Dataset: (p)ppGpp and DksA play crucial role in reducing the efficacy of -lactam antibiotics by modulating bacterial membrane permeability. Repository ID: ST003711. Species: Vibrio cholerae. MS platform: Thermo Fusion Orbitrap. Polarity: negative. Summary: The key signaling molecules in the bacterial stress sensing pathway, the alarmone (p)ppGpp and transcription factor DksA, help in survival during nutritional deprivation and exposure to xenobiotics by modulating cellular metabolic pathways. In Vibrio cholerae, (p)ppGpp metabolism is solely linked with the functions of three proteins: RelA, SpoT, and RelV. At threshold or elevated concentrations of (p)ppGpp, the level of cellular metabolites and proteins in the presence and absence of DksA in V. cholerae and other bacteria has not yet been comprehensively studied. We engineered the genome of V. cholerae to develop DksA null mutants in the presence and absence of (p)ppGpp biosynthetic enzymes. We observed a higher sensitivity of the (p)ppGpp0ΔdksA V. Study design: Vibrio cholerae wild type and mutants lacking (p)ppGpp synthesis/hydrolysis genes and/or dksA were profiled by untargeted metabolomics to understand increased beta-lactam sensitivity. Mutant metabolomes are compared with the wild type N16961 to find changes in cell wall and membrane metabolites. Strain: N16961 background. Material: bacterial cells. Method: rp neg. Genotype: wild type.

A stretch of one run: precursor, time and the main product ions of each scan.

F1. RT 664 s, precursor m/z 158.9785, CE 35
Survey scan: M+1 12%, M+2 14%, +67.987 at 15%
50.0267 (9), 52.0477 (9), 68.9952 (30), 90.0767 (9), 102.9884 (100), 130.9832 (83)

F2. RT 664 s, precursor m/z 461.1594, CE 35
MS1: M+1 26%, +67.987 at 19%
183.0120 (4), 325.1842 (100), 326.1873 (8), 393.1713 (7)

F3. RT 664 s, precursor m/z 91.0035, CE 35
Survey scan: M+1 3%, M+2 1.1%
51.7435 (89), 53.0138 (73), 66.9256 (83), 70.0890 (100), 77.4904 (82), 82.4491 (84)

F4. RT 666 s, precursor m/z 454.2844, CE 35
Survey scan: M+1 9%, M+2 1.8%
78.9588 (12), 80.9630 (3), 140.0114 (7), 183.0121 (5), 196.0377 (13), 197.0411 (6), 198.0420 (3), 225.8555 (2), 255.2328 (78), 256.2362 (100), 257.2392 (95), 258.2415 (3), 290.9856 (6), 310.9928 (4), 325.1839 (40), 330.9977 (3), 454.2839 (59)

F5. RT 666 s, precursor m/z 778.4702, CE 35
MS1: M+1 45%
183.0119 (3), 325.1842 (100)

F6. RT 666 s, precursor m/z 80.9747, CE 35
51.7515 (88), 51.8567 (100), 57.6452 (85), 58.7203 (85), 59.3037 (77), 63.5091 (78), 77.4605 (97)

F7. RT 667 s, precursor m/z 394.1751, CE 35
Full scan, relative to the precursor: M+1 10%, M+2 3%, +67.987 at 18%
183.0118 (10), 184.0141 (4), 325.1843 (27), 326.1875 (100), 327.1777 (8)

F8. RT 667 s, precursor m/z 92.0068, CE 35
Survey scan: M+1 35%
55.7026 (96), 61.4586 (91), 65.9695 (100), 66.5441 (93), 75.0292 (88)

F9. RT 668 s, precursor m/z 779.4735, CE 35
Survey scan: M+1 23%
61.9879 (2), 183.0116 (4), 255.2326 (4), 281.2484 (4), 325.1841 (100), 326.1876 (63), 392.1752 (2), 716.5244 (3)

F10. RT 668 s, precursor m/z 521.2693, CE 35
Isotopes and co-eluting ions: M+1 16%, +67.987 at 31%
58.9237 (7), 61.9880 (15), 78.9586 (12), 88.0287 (6), 107.0064 (7), 196.0380 (11), 225.1255 (7), 250.1203 (7), 255.2332 (62), 256.2363 (100), 325.1850 (20), 326.1863 (10), 424.9794 (8), 452.2777 (14), 453.2817 (90), 460.2952 (14), 475.3211 (15)

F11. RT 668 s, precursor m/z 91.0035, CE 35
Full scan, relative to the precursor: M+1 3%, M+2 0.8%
51.1966 (100), 53.1059 (86), 53.3193 (84), 58.9360 (88), 71.2149 (98), 72.2615 (100), 80.8981 (81), 81.4590 (95), 87.3970 (88), 87.5019 (91)

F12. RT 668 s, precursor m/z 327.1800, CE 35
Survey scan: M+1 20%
119.0499 (1), 171.9997 (1), 183.0120 (10), 184.0150 (11), 185.0079 (39), 185.0166 (6), 186.0157 (11), 186.0245 (2), 199.0231 (1), 242.9862 (1), 327.1813 (100)

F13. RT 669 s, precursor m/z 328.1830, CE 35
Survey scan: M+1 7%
50.9549 (1), 102.9330 (1), 112.9850 (1), 121.1532 (1), 146.9231 (1), 171.9992 (1), 180.9891 (1), 183.0118 (2), 184.0155 (3), 185.0079 (29), 185.0168 (5), 186.0101 (14), 187.0194 (5), 192.9629 (1), 199.0237 (1), 299.1396 (1), 328.1823 (100)

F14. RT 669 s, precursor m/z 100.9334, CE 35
72.2149 (84), 77.5804 (85), 78.1534 (96), 80.3845 (100)

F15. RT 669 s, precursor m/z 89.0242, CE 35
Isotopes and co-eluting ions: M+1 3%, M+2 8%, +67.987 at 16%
51.9865 (15), 52.1898 (14), 64.1086 (17), 67.6116 (15), 77.4258 (13), 82.1824 (15), 89.0242 (100)

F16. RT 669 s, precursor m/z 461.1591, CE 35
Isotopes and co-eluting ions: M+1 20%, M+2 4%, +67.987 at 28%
183.0120 (3), 325.1841 (100), 326.1873 (7), 393.1718 (7)

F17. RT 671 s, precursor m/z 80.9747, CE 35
53.8369 (87), 57.8035 (89), 59.0713 (84), 65.2086 (96), 78.7603 (100)

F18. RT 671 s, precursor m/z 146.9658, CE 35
55.5403 (2), 61.9881 (100), 65.5777 (2), 109.0185 (2), 123.2169 (3), 128.6316 (2), 136.5157 (2), 140.2679 (2), 144.5553 (3)

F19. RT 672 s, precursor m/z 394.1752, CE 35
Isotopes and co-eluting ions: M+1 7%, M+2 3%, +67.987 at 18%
61.9879 (3), 183.0117 (8), 184.0198 (2), 185.0230 (2), 325.1840 (28), 326.1874 (100), 327.1804 (6)

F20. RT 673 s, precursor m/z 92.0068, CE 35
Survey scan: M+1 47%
52.0644 (88), 59.1292 (93), 63.9170 (83), 63.9442 (87), 67.3578 (92), 73.4606 (92), 78.6221 (80), 86.7445 (85), 90.2474 (100)

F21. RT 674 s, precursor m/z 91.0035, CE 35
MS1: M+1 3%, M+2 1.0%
53.8241 (100), 59.0686 (98), 62.9292 (97)

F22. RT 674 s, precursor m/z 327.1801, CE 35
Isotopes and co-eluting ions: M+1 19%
102.9484 (1), 119.0500 (1), 146.9385 (1), 171.9997 (1), 183.0121 (9), 184.0148 (9), 185.0078 (39), 185.0166 (5), 186.0158 (12), 186.0249 (2), 199.0232 (1), 242.9858 (3), 327.1810 (100)

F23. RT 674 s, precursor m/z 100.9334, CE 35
56.0420 (95), 57.6924 (89), 59.1109 (87), 61.8758 (97), 67.5318 (89), 69.6320 (100), 74.3626 (83), 74.5536 (81)

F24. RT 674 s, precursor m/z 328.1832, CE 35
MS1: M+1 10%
61.9878 (5), 68.9950 (3), 102.9331 (5), 112.9851 (2), 137.1828 (2), 146.9227 (3), 176.8633 (2), 184.0153 (2), 185.0079 (27), 186.0101 (11), 187.0180 (7), 191.9452 (3), 264.8261 (2), 328.1823 (100)

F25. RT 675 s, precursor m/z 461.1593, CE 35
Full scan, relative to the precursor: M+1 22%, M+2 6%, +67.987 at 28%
183.0120 (3), 325.1842 (100), 326.1877 (8), 393.1712 (7)

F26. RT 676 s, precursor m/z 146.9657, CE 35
61.9881 (100)

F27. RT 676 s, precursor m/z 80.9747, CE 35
60.4415 (100), 62.2133 (71)

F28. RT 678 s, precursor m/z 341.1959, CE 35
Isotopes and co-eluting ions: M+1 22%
95.0808 (1), 105.1395 (1), 139.0280 (1), 172.0000 (2), 183.0119 (11), 184.0154 (13), 185.0078 (40), 185.0166 (7), 186.0148 (2), 197.0273 (2), 199.0066 (2), 199.0237 (7), 199.0328 (3), 216.9895 (13), 236.9958 (7), 257.0014 (3), 263.8895 (2), 265.7699 (2), 341.1971 (100)

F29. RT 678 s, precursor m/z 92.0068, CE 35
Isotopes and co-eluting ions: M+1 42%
55.0338 (77), 60.4161 (100), 60.6732 (93), 63.5944 (86), 63.7805 (72), 79.4091 (80), 80.7933 (84)

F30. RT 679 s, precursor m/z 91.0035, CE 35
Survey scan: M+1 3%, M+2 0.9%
53.9509 (96), 55.9863 (95), 56.1532 (100), 72.5997 (82), 80.8192 (92), 84.7814 (98), 85.1142 (91)

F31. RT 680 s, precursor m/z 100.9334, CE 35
62.0851 (100), 65.7976 (91), 73.1070 (88)

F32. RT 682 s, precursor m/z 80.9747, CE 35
51.0055 (88), 52.0254 (100), 58.7385 (85), 61.5292 (83), 71.8539 (96)

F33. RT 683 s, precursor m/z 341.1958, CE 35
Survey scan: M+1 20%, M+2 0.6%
171.9998 (2), 183.0119 (12), 184.0154 (13), 185.0078 (43), 185.0168 (7), 186.0152 (2), 199.0232 (3), 216.9890 (2), 227.0545 (1), 236.9955 (2), 241.0705 (1), 341.1971 (100)

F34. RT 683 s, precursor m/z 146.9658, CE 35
61.9881 (100), 102.9316 (2)

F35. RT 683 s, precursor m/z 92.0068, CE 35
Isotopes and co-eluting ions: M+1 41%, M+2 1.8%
50.0699 (72), 50.9969 (62), 51.9129 (62), 51.9598 (67), 55.0526 (54), 57.0640 (57), 58.0739 (57), 58.9156 (53), 59.9636 (57), 63.8826 (63), 70.0407 (57), 76.0976 (67), 77.8737 (100), 86.9448 (61)

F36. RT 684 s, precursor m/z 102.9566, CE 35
59.0133 (100), 61.6703 (78), 68.2562 (89), 77.7563 (74), 81.0485 (78), 81.9975 (77)

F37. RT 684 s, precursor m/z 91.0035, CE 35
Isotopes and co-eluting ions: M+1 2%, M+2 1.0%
53.0690 (90), 56.9026 (89), 59.0302 (100), 59.9000 (84)

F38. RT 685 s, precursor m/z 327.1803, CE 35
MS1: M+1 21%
61.9879 (5), 65.0420 (2), 102.9483 (3), 135.0052 (2), 146.9387 (3), 174.9562 (2), 183.0117 (11), 184.0152 (10), 185.0079 (42), 185.0165 (9), 186.0158 (8), 191.9460 (3), 242.9865 (11), 327.1809 (100)

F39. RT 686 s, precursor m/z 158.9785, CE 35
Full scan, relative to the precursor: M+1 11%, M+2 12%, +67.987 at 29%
68.9953 (16), 72.8894 (4), 75.0310 (4), 86.9934 (9), 92.9650 (4), 102.9885 (100), 112.9851 (4), 130.9834 (76), 155.9711 (5)

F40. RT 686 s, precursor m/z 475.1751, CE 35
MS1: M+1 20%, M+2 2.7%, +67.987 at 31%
183.0119 (3), 339.1998 (100), 340.2032 (7), 407.1871 (7)
